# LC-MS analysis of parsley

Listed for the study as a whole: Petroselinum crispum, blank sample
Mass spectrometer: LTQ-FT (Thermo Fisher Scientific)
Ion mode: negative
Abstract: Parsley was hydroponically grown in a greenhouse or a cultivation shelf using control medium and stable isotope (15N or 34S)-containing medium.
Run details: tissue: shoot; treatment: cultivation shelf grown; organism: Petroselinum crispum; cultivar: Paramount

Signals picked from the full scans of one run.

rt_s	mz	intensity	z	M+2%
692	748.649	7.1e4	-	-
692	747.094	6.8e4	-	-
692	1127.653	6.2e4	-	-
692	673.226	5.9e4	-	-
692	552.747	5.2e4	-	-
692	481.136	4.8e4	-	-
692	1042.504	4.4e4	-	-
692	482.104	4.3e4	-	-
692	846.081	4.2e4	-	-
692	1381.808	4.1e4	-	-
692	520.342	4.0e4	-	-
692	845.086	4.0e4	-	-
692	789.631	3.9e4	-	-
692	502.497	3.5e4	-	-
692	842.632	3.4e4	-	-
692	479.852	3.4e4	-	-
692	481.781	3.1e4	-	-
692	602.778	3.1e4	-	-
692	483.725	3.1e4	-	-
692	611.608	2.9e4	-	-
692	1126.466	2.9e4	-	-
692	518.342	2.9e4	-	-
692	519.590	2.8e4	-	-
692	750.995	2.8e4	-	-
692	325.146	2.7e4	-	-
692	714.672	2.7e4	-	-
692	676.707	2.6e4	-	-
692	1012.555	2.5e4	-	-
692	448.831	2.4e4	-	-
692	480.815	2.4e4	-	-
692	345.470	2.3e4	-	-
692	844.095	2.2e4	-	-
692	798.631	2.2e4	-	-
694	843.105	1.1e5	-	-
694	964.837	9.7e4	-	-
694	212.921	9.7e4	-	-
694	600.780	9.6e4	-	-
694	962.255	9.5e4	-	-
694	517.720	8.9e4	-	-
694	684.740	8.7e4	-	-
